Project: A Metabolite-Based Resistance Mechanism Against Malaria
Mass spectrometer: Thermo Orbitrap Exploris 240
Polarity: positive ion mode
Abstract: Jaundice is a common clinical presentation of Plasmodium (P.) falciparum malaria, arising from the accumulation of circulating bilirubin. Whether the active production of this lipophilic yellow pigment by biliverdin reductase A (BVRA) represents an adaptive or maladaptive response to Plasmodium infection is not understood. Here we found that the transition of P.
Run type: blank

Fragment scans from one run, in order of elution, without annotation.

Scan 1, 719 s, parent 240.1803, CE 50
55.5047 92
56.7191 100
56.7324 80
72.4127 77
84.7376 75

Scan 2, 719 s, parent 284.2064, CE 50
52.8763 100
56.6668 82
78.8359 90
149.1113 96
169.2031 93
185.9986 89

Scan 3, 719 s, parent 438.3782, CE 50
86.7414 87
216.2643 100
251.4454 98

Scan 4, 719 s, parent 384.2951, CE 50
56.7557 100
74.1484 84
146.6801 82
155.2262 85
158.3009 98

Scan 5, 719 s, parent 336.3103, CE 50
75.1166 96
75.8983 100
93.9069 88
238.7612 88

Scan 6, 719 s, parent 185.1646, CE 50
58.9427 14
84.9212 8
98.9620 11
99.9697 15
116.9719 55
117.9797 100
139.9877 21
140.9959 22

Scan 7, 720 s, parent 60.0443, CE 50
42.0338 2
43.0178 38
60.0443 100

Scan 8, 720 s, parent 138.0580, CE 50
47.0319 72
65.9512 51
76.0305 100
111.0672 58

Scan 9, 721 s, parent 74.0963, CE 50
46.0651 10
74.0964 100

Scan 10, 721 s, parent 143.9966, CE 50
42.6587 40
49.9801 35
72.0808 100
129.2227 37

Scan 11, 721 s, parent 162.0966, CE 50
87.0744 12
88.9478 7
115.0879 100
162.0978 15

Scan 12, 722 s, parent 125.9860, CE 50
47.3315 61
84.9596 100
94.9499 62
104.8574 57

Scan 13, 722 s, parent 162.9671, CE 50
150.6944 100

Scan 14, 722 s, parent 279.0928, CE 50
87.0117 65
129.8547 65
148.8345 67
221.9990 59
279.0943 100

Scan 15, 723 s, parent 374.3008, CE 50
55.2550 83
56.2027 100
58.5001 89
59.7898 94
60.3715 97
72.9858 85
112.6659 91
137.5555 95
343.9659 97

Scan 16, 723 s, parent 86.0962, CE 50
86.0599 25
86.0967 100

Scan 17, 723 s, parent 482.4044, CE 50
78.5110 85
89.0598 82
94.8828 89
191.7511 100
239.9660 79

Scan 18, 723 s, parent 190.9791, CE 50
49.0117 95
52.7098 77
95.1831 83
106.1042 87
118.5279 81
131.7773 78
136.2141 100
179.4688 80

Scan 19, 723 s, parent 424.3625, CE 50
59.0007 79
69.0145 83
122.2725 100
174.4816 92
286.3716 88

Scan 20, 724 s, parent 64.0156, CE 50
57.3014 100

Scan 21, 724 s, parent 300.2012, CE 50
51.9432 100
80.9564 80
133.0298 82
185.1075 80

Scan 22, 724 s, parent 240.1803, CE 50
67.2976 80
114.6060 99
119.2516 100
228.4361 80

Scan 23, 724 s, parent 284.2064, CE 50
105.8821 100
107.1024 91
118.7916 80
160.7601 88

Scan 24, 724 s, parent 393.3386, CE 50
60.5958 38
73.0583 37
121.0198 37
322.2549 100

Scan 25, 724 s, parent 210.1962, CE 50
85.0580 100

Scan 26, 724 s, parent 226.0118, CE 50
68.4842 81
88.8494 100

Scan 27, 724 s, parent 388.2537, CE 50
59.5899 98
63.8635 96
108.0289 96
117.5918 100
151.5202 94
287.5621 91

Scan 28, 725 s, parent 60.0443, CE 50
42.0338 2
43.0178 36
60.0443 100

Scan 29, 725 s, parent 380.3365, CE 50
56.4822 88
59.6960 87
60.8081 100
62.0157 86
71.5829 90
150.4094 88
268.2316 89

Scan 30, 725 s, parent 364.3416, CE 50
75.1131 76
86.2181 75
116.6195 71
159.7822 100
170.2738 83
201.3411 84
334.5319 74
347.9126 77

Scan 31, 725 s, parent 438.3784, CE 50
64.0499 85
66.0844 87
76.0940 85
134.1493 94
216.2378 99
220.0074 98
284.2878 100

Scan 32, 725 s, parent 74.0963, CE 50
46.0651 11
74.0964 100

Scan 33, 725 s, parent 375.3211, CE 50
58.9862 98
86.8802 84
173.7945 91
350.1349 93
370.8431 100

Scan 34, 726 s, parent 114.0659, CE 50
44.0495 93
72.0807 56
114.0659 100

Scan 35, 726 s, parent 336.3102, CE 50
54.9238 66
62.8131 74
76.3943 75
188.8134 72
227.5801 100
233.6680 84
237.9513 81

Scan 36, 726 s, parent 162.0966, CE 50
86.0662 4
87.0737 12
98.0612 8
100.0770 7
115.0880 100
162.0967 17

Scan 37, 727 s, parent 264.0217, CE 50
50.4263 52
52.9488 55
173.0235 100
191.8485 52

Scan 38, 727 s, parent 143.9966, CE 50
57.8810 23
59.5649 24
71.1963 27
72.0809 100
73.9975 25
79.1264 26
94.8276 27
115.9934 26

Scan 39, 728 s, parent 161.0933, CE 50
45.3568 40
58.6638 39
65.8619 43
76.3807 39
79.7913 45
89.1654 45
102.5962 49
114.0847 100
145.2616 41

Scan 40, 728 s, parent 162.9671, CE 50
48.6704 57
57.4271 56
94.5311 100
98.5063 59
103.6700 63

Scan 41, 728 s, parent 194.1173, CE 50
58.0652 29
107.0495 23
135.0443 100
194.1178 61

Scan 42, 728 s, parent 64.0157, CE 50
40.4134 74
40.9353 63
41.0573 65
41.4968 68
42.7920 93
44.1509 72
45.3982 69
45.5888 79
46.0370 66
47.3409 76
47.7810 68
49.0861 82
54.9990 100
55.0789 89
55.2503 85
55.9290 81
56.7801 74
57.3847 81
58.4135 84
58.6969 89
58.8070 69
60.6023 85

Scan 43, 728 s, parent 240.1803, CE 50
51.6886 79
52.6429 73
72.6220 92
122.6647 91
153.8298 82
182.8096 100

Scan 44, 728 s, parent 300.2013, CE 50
56.6756 96
63.1152 95
94.6748 95
206.5135 100
224.6137 100
257.0258 97

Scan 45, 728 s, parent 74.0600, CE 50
46.0651 100
74.0601 5

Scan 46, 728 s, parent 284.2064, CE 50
61.0821 97
108.6117 94
148.3882 93
204.2383 100

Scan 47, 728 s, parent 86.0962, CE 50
86.0964 100

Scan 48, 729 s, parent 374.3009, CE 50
114.9928 84
294.7385 100
335.8810 78
360.6548 82

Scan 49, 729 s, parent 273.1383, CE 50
56.8779 100
88.0220 96

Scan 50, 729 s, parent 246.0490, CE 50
58.8422 93
77.7509 100
163.3731 89
198.0681 100
207.2818 96

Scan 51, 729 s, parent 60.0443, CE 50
42.0338 3
43.0178 32
60.0444 100
